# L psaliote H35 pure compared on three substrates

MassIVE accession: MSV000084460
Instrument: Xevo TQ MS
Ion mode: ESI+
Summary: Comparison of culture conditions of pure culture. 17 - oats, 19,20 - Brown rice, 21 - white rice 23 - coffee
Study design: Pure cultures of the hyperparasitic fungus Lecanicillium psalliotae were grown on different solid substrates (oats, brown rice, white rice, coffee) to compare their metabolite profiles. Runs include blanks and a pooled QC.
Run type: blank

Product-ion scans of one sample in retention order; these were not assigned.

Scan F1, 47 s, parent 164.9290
81.9510: 20.0; 83.9336: 42.6; 84.9574: 30.5; 86.9449: 26.6; 89.0913: 18.5; 121.9582: 22.3; 124.9567: 100.0; 125.9588: 31.3; 126.9528: 30.6; 133.0051: 18.8; 133.0161: 29.2; 149.0184: 29.7; 150.0260: 24.1; 151.0249: 28.0

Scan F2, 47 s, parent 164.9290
63.9487: 72.8; 80.9446: 44.0; 83.9295: 66.9; 94.9464: 50.7; 98.9535: 51.0; 113.0652: 44.1; 123.0641: 42.5; 124.9570: 58.0; 125.9653: 49.9; 126.9556: 43.5; 148.0551: 54.2; 149.0291: 79.3; 149.0445: 100.0; 151.0386: 42.6

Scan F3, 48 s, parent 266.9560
65.9576: 52.1; 136.0601: 76.2; 153.1424: 40.4; 162.0528: 39.4; 163.9522: 43.6; 189.1239: 49.6; 224.9476: 44.7; 226.8749: 100.0; 227.9510: 39.7; 229.1030: 58.5; 239.0007: 51.1; 248.9541: 59.9; 250.9507: 43.0; 250.9697: 51.5

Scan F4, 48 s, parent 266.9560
141.9633: 24.6; 142.0020: 34.7; 148.1306: 24.6; 151.9201: 27.9; 152.8673: 23.8; 167.9338: 32.3; 180.8734: 78.3; 180.9949: 24.9; 199.0781: 31.4; 211.0305: 38.5; 214.9299: 36.1; 225.8953: 49.2; 229.1018: 38.3; 250.9576: 100.0

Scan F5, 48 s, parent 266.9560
136.0612: 67.9; 168.8808: 60.1; 187.9613: 44.0; 192.9878: 56.3; 198.8861: 68.9; 207.1161: 39.8; 212.9515: 64.0; 220.9916: 40.1; 222.9651: 71.0; 224.9054: 87.3; 227.0358: 100.0; 234.9193: 58.7; 238.9967: 70.7; 250.9559: 56.2

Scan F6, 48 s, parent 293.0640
91.0515: 27.0; 130.8937: 29.9; 187.0025: 28.2; 201.0426: 40.1; 216.9340: 27.2; 233.9067: 28.9; 234.9139: 100.0; 235.9130: 58.4; 248.0413: 24.9; 249.0383: 24.3; 250.9477: 49.1; 252.9430: 24.2; 254.0815: 29.0; 255.0712: 46.7

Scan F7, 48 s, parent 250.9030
122.9702: 36.4; 129.9656: 29.3; 172.9382: 30.0; 173.9977: 48.8; 191.0138: 100.0; 192.9747: 35.5; 192.9934: 65.7; 193.9760: 28.5; 194.9707: 32.7; 205.0141: 50.5; 210.9982: 28.8; 220.9813: 36.8; 225.1584: 47.1; 234.1167: 27.6

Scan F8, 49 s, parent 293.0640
101.0581: 24.0; 161.9213: 27.4; 164.9821: 21.4; 201.0484: 37.1; 206.9203: 27.9; 234.9150: 100.0; 235.9158: 35.3; 236.9020: 35.8; 250.1861: 19.5; 250.9558: 25.6; 252.0777: 22.4; 252.9284: 33.0; 253.8390: 29.0; 254.0770: 19.4

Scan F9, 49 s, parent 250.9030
150.9241: 26.2; 172.9563: 26.2; 177.0353: 25.2; 183.0389: 26.0; 191.0143: 74.6; 191.9435: 41.6; 192.9749: 58.8; 192.9910: 32.4; 194.1069: 23.1; 194.9670: 54.5; 209.0247: 32.1; 210.9991: 100.0; 211.0159: 49.5; 212.9876: 38.2

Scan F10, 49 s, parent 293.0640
217.8562: 11.9; 224.8848: 8.7; 230.8950: 9.2; 234.9222: 100.0; 235.9130: 18.6; 236.9167: 11.5; 249.0395: 15.7; 250.9454: 30.4; 251.0246: 9.6; 251.0744: 15.6; 252.0453: 8.4; 252.9233: 9.5; 253.0836: 13.2; 255.0684: 24.6

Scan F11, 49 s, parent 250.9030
93.0679: 27.8; 172.8689: 24.9; 176.9313: 49.6; 189.9448: 29.8; 191.0082: 43.1; 191.0188: 40.7; 192.9785: 30.4; 192.9934: 100.0; 194.9034: 29.6; 194.9744: 45.2; 210.9921: 36.2; 213.1089: 24.1; 229.8688: 32.7; 232.9164: 55.0

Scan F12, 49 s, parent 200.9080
55.9664: 32.3; 70.9370: 34.2; 84.0887: 23.3; 96.9608: 72.5; 97.9680: 52.2; 113.9629: 25.7; 115.9775: 33.5; 128.0142: 60.4; 135.0047: 88.9; 138.9700: 40.2; 159.9720: 22.7; 162.9986: 100.0; 174.9632: 22.3; 182.9640: 45.0

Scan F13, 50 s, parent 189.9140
83.9550: 27.7; 105.9800: 41.5; 109.9464: 72.3; 113.9444: 27.4; 121.0299: 30.7; 126.9712: 39.8; 133.0153: 34.3; 146.9722: 50.2; 149.0274: 100.0; 149.9736: 26.1; 150.9653: 61.0; 151.0248: 70.5; 151.0323: 29.4; 153.0043: 30.3

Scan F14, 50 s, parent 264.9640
151.9221: 71.6; 182.9035: 42.7; 191.0141: 71.0; 196.9809: 41.5; 210.8897: 40.0; 220.9888: 88.7; 221.9888: 33.0; 223.9062: 68.9; 226.8698: 31.0; 227.0353: 34.4; 238.9936: 40.0; 246.9749: 49.4; 250.9602: 100.0; 256.8524: 36.2

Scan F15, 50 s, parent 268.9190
148.9416: 42.4; 152.8768: 39.6; 185.0172: 43.7; 189.9556: 41.2; 211.9734: 47.6; 212.9515: 47.7; 213.9466: 52.4; 226.8721: 39.7; 227.0302: 57.1; 228.9753: 39.9; 230.8653: 51.7; 231.1759: 41.0; 250.9628: 100.0; 255.2055: 39.6

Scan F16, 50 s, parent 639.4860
334.1623: 39.1; 335.1438: 39.1; 346.0428: 54.2; 408.3841: 57.0; 451.0623: 50.3; 451.9584: 50.3; 465.3355: 64.2; 478.7396: 41.9; 479.1143: 42.5; 530.9418: 44.3; 537.6316: 65.9; 549.9538: 100.0; 558.1964: 45.8; 618.0077: 40.8

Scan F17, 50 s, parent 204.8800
84.9594: 6.2; 102.9786: 7.7; 106.9504: 6.8; 135.0027: 18.6; 138.9638: 10.9; 146.9684: 42.5; 162.9997: 44.7; 164.0004: 10.2; 164.9807: 100.0; 166.9619: 25.1; 182.9905: 14.7; 184.9693: 8.6; 184.9904: 6.2; 190.9925: 7.7

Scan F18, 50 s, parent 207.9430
138.0625: 10.7; 138.9640: 24.2; 148.9465: 11.3; 148.9669: 23.7; 148.9819: 11.8; 149.0591: 11.9; 166.9623: 100.0; 167.9597: 14.1; 167.9880: 12.5; 176.0447: 14.1; 183.1550: 11.0; 190.9985: 42.4; 192.9757: 38.8; 193.0456: 11.7

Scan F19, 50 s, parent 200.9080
96.9594: 37.9; 97.9684: 88.9; 113.9659: 41.0; 115.9778: 17.9; 116.9733: 22.6; 117.9367: 22.2; 135.0075: 38.2; 135.9430: 17.1; 141.9564: 18.8; 152.0608: 20.7; 159.1183: 19.9; 163.0004: 100.0; 181.0070: 15.4; 183.0320: 15.1

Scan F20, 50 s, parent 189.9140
82.9554: 38.2; 98.9560: 39.1; 105.0713: 36.8; 109.9466: 100.0; 113.9435: 81.6; 133.0141: 60.8; 148.9933: 27.4; 149.0240: 82.2; 149.9708: 74.9; 150.0266: 46.9; 150.9591: 28.8; 150.9770: 47.1; 151.0294: 51.3; 177.0559: 31.1

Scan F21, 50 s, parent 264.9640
151.9212: 87.5; 154.9765: 52.0; 160.1135: 53.9; 165.8955: 46.1; 169.9307: 50.7; 181.8725: 55.7; 186.9705: 45.7; 192.9956: 48.0; 206.9715: 52.5; 207.0292: 47.1; 220.9872: 100.0; 223.9014: 83.3; 223.9965: 47.1; 226.8730: 48.4

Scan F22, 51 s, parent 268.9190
140.8783: 41.1; 168.9956: 47.1; 174.1310: 49.2; 183.0063: 50.1; 184.8609: 67.6; 189.9568: 60.3; 210.9861: 37.9; 224.9613: 41.5; 226.8727: 87.4; 227.0345: 53.0; 229.1061: 100.0; 230.8803: 61.9; 230.9045: 49.7; 250.9611: 42.5

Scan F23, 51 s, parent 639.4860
170.9948: 25.3; 207.0396: 27.9; 268.0132: 27.0; 273.0829: 26.6; 347.7975: 49.8; 359.2457: 27.0; 440.1364: 25.3; 449.9137: 27.9; 533.6808: 38.6; 534.9614: 29.6; 535.9911: 27.9; 569.0067: 30.9; 595.3196: 100.0; 601.1888: 26.6

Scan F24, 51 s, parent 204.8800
68.9657: 8.0; 122.9677: 13.6; 137.0024: 9.8; 138.9645: 21.2; 146.9676: 24.2; 151.0199: 11.1; 162.9959: 47.3; 163.0125: 15.6; 164.8974: 10.4; 164.9807: 100.0; 165.9855: 8.3; 166.9585: 25.4; 179.0230: 10.6; 183.0084: 11.2

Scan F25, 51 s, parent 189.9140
79.0503: 29.3; 80.9634: 26.6; 107.9548: 46.5; 109.9492: 80.4; 110.9523: 44.9; 113.9410: 49.5; 113.9623: 27.9; 121.9727: 34.0; 139.9866: 24.7; 146.9930: 35.9; 149.0002: 25.5; 149.0244: 100.0; 149.9637: 33.4; 150.9764: 26.2

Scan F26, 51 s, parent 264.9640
151.9207: 84.2; 173.1339: 34.6; 180.8754: 32.5; 182.8957: 37.4; 198.8744: 58.6; 198.8937: 60.2; 223.1256: 30.8; 223.1820: 100.0; 223.9058: 89.2; 225.8852: 49.2; 225.8994: 35.6; 226.8688: 37.3; 230.9602: 30.7; 246.2260: 38.2

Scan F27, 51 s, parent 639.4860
252.1282: 14.7; 380.2214: 11.2; 428.0906: 12.2; 457.2160: 29.0; 495.0369: 10.4; 497.1187: 24.4; 506.4184: 11.5; 541.3288: 11.7; 557.1262: 17.7; 569.4323: 11.9; 583.6192: 11.5; 603.8298: 11.9; 625.1985: 9.7; 639.4907: 100.0

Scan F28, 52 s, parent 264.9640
109.0648: 23.8; 133.9143: 24.1; 136.0604: 28.3; 151.9215: 100.0; 180.8714: 24.7; 183.0083: 41.6; 183.0361: 25.2; 183.9300: 25.2; 198.8790: 41.9; 223.9107: 91.7; 226.2143: 24.7; 226.8752: 46.2; 226.8954: 31.9; 227.0380: 54.7

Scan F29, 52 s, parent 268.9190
136.0643: 100.0; 139.9836: 29.7; 142.9094: 28.1; 163.0732: 25.7; 166.1366: 32.2; 180.8681: 51.7; 181.0366: 28.5; 183.0328: 46.2; 211.1047: 37.1; 226.8664: 25.7; 226.8817: 24.0; 230.8716: 32.2; 236.1640: 25.1; 253.1373: 31.6

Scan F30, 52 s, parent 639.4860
195.0897: 4.3; 202.9956: 5.1; 429.9696: 6.0; 431.0982: 3.7; 438.5273: 5.2; 453.8995: 3.8; 455.0710: 4.6; 518.7720: 7.1; 535.1738: 4.0; 536.9047: 4.2; 601.1867: 4.0; 602.0509: 4.5; 637.4836: 6.4; 639.4944: 100.0

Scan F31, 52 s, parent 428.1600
98.9874: 45.5; 175.1116: 24.0; 276.8806: 74.0; 278.1262: 33.0; 282.8593: 26.7; 299.8326: 29.5; 309.9724: 28.1; 324.2763: 38.2; 324.3117: 29.9; 326.9770: 27.2; 342.0067: 29.9; 368.9841: 100.0; 371.1996: 42.7; 383.2532: 34.4

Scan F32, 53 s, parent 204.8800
117.9388: 33.8; 138.9662: 63.4; 147.9640: 27.7; 158.9645: 21.6; 163.0024: 36.6; 164.9108: 23.2; 164.9803: 100.0; 165.9570: 30.1; 166.1337: 25.6; 166.9572: 69.6; 167.1337: 24.8; 177.0902: 33.3; 182.9936: 24.0; 188.0983: 39.9

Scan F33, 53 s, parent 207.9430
70.9599: 30.9; 113.9744: 57.1; 114.9499: 61.8; 128.9321: 50.2; 128.9505: 36.6; 129.9595: 30.9; 138.9660: 39.3; 142.9171: 31.4; 166.9540: 55.9; 166.9647: 84.4; 183.9326: 33.0; 184.9719: 100.0; 190.9992: 29.8; 192.9730: 38.2

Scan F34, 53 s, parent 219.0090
71.9131: 11.2; 89.1179: 15.2; 133.0887: 15.0; 141.0106: 29.7; 142.9111: 13.4; 145.1311: 12.0; 163.8108: 11.2; 165.0548: 15.1; 178.0096: 13.2; 178.9502: 12.8; 179.0883: 37.5; 201.0458: 100.0; 205.1296: 12.5; 207.0323: 20.2

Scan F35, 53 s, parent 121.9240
79.0022: 100.0

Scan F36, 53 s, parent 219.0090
67.0510: 11.8; 95.9751: 9.0; 141.0101: 37.5; 149.1300: 10.6; 158.9729: 9.2; 159.0213: 8.4; 160.9166: 8.3; 177.1537: 9.5; 179.0923: 23.7; 199.9538: 20.7; 201.0451: 100.0; 202.0809: 11.0; 205.0976: 12.9; 207.0320: 33.5

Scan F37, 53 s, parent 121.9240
65.0429: 100.0; 93.0689: 34.4; 106.0486: 56.7

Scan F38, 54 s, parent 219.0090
95.9726: 19.1; 107.9539: 16.2; 119.0476: 20.2; 141.0098: 70.7; 157.9171: 14.8; 159.0225: 36.9; 173.9846: 16.0; 177.1561: 20.7; 178.1208: 36.2; 180.9989: 25.4; 183.9290: 17.8; 201.0497: 100.0; 204.0064: 16.0; 207.0311: 26.6

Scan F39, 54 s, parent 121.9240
68.0408: 100.0; 80.1073: 90.5

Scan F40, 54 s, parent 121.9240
78.0340: 59.6; 103.0550: 76.3; 105.0686: 86.4; 106.0236: 40.7; 111.0445: 100.0

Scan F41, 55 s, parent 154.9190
60.9503: 3.0; 72.9378: 25.1; 94.0746: 2.3; 111.0675: 2.6; 113.9645: 100.0; 114.9732: 3.7; 116.9677: 2.2; 126.9302: 3.1; 131.9722: 2.3; 135.9856: 2.6; 141.0717: 2.8

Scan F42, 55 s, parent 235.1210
151.9238: 59.7; 175.9211: 35.3; 178.9190: 27.9; 189.0276: 22.4; 192.9699: 50.6; 193.9282: 71.0; 194.9548: 90.9; 195.0851: 100.0; 195.9220: 49.9; 196.0867: 32.0; 197.0027: 23.8; 219.1054: 35.9; 221.1158: 28.1; 235.1217: 26.7

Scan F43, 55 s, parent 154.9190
72.9368: 71.2; 83.0500: 2.1; 99.0482: 2.0; 113.9631: 100.0; 114.9644: 5.9; 131.9841: 3.2

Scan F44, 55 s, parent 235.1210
97.9738: 17.7; 137.9807: 17.4; 179.1122: 27.4; 192.9782: 31.7; 193.9261: 19.2; 193.9374: 18.7; 194.9299: 17.6; 194.9537: 86.1; 195.0845: 100.0; 195.9142: 25.8; 195.9329: 29.1; 197.0276: 41.8; 197.9296: 19.0; 221.0850: 18.5

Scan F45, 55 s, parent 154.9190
72.9386: 49.4; 95.0498: 2.1; 95.9745: 4.4; 111.0650: 2.1; 112.9751: 2.1; 113.9649: 100.0; 114.0555: 2.4; 114.9672: 12.5; 138.0678: 3.1

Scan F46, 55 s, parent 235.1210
108.9603: 27.5; 135.9260: 29.4; 152.9002: 23.4; 167.9119: 29.6; 175.9133: 55.9; 179.1082: 43.8; 193.9272: 41.4; 193.9393: 49.1; 194.9532: 87.9; 195.0873: 100.0; 195.1177: 26.0; 195.9110: 43.6; 195.9294: 81.2; 209.0714: 23.1

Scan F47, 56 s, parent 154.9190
72.9368: 34.6; 72.9857: 3.1; 74.9394: 3.3; 113.9623: 100.0; 114.9592: 2.3; 115.9684: 5.6; 136.0467: 4.1; 138.0675: 3.4

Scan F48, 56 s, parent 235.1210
150.9647: 30.6; 151.9699: 22.7; 152.9019: 33.0; 175.9076: 41.7; 179.1079: 19.9; 189.0441: 24.3; 193.0327: 21.5; 193.9274: 58.2; 194.9523: 100.0; 195.0902: 53.6; 195.9092: 47.5; 195.9269: 32.5; 213.9216: 23.7; 218.9311: 18.9

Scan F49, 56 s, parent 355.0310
59.0490: 54.0; 167.0670: 38.0; 194.0450: 38.0; 194.0789: 70.4; 200.9817: 45.4; 233.8402: 44.5; 270.9213: 39.3; 273.0606: 57.9; 290.0046: 47.5; 309.1325: 41.0; 313.9132: 41.7; 336.2627: 38.5; 340.2389: 100.0; 341.0199: 83.5

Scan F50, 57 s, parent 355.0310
154.0089: 62.9; 156.9867: 54.1; 212.0521: 56.9; 233.8703: 62.9; 240.9519: 50.9; 256.9523: 49.1; 267.0006: 97.4; 267.9081: 100.0; 273.8858: 51.5; 295.8962: 53.9; 310.0762: 49.1; 317.0362: 62.8; 317.0607: 58.7; 317.0983: 50.9

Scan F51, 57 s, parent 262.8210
67.9583: 32.2; 87.0593: 31.9; 97.0795: 27.7; 124.0813: 40.3; 151.9223: 100.0; 169.9307: 56.2; 217.0282: 28.9; 219.0754: 31.2; 223.1124: 39.5; 223.8982: 57.7; 223.9083: 77.7; 224.1899: 31.4; 224.8829: 27.2; 261.1296: 26.9

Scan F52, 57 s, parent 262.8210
151.9221: 100.0; 153.0728: 18.0; 163.9071: 18.5; 165.9044: 21.4; 173.8680: 18.2; 178.8777: 38.2; 191.0434: 19.1; 197.0386: 18.7; 205.9073: 26.7; 220.9744: 17.7; 221.1870: 17.9; 223.9116: 47.8; 225.8693: 19.9; 247.1446: 20.7

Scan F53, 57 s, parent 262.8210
133.9073: 48.1; 134.9924: 51.9; 137.9659: 36.3; 151.9211: 100.0; 164.8743: 37.8; 184.9095: 59.6; 195.9347: 40.8; 199.0075: 33.4; 205.0291: 34.9; 205.1524: 35.6; 222.9222: 33.0; 223.0360: 34.9; 223.9104: 63.8; 247.2346: 35.2

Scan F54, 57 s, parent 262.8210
67.0524: 53.2; 151.9228: 100.0; 163.1495: 43.1; 165.9012: 57.1; 165.9156: 43.9; 179.0900: 51.7; 179.9753: 95.9; 193.1069: 44.8; 193.1207: 51.3; 193.8929: 43.4; 222.0530: 55.6; 223.1917: 65.9; 224.0257: 99.3; 225.1447: 51.7

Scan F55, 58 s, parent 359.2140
99.9350: 24.8; 232.9416: 33.1; 254.8627: 25.1; 265.0951: 37.0; 273.8709: 39.0; 319.1949: 66.2; 321.0438: 31.5; 323.2170: 32.3; 340.2353: 28.6; 341.0186: 27.1; 342.0209: 100.0; 342.9342: 29.2; 343.8131: 87.6; 344.0150: 31.0

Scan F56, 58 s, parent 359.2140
158.9970: 37.7; 163.1406: 38.2; 168.9962: 36.8; 227.1224: 42.7; 230.8809: 40.0; 257.9053: 44.6; 315.2814: 45.5; 318.9627: 38.6; 320.0648: 39.6; 325.9724: 50.0; 326.9724: 47.7; 340.2458: 58.6; 341.0255: 100.0; 355.0471: 49.1

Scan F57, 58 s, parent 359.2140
201.0188: 44.9; 228.9009: 100.0; 234.0742: 64.8; 256.9991: 74.9; 277.9839: 44.5; 279.1439: 47.4; 299.1555: 55.6; 319.0289: 63.8; 320.1422: 47.4; 323.2123: 65.7; 326.9607: 50.4; 341.0135: 82.8; 341.2347: 51.2; 342.0156: 49.5

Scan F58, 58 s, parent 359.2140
198.0206: 81.9; 199.0242: 63.2; 204.0025: 52.3; 223.0664: 56.8; 243.0806: 100.0; 243.8591: 65.2; 245.1862: 53.9; 281.1178: 76.8; 317.1697: 76.8; 324.0612: 66.5; 326.9648: 85.8; 340.2457: 51.0; 341.0124: 63.3; 343.0020: 67.0

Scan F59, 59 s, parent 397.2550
119.0808: 81.1; 146.9612: 59.2; 221.9813: 52.2; 246.9029: 57.5; 285.0987: 63.2; 291.8385: 50.6; 293.8076: 57.5; 311.9329: 85.1; 318.0499: 62.6; 320.8017: 61.5; 323.1644: 49.4; 339.1729: 52.9; 358.0685: 100.0; 360.3566: 47.1

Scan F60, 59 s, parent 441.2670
93.0712: 25.6; 275.9353: 29.4; 311.1648: 33.9; 312.1708: 32.3; 314.7558: 27.0; 322.9431: 26.4; 341.0181: 28.6; 360.9534: 29.9; 400.9625: 25.5; 401.1924: 32.5; 402.2069: 100.0; 403.2044: 24.1; 423.1339: 28.8; 429.0737: 37.8
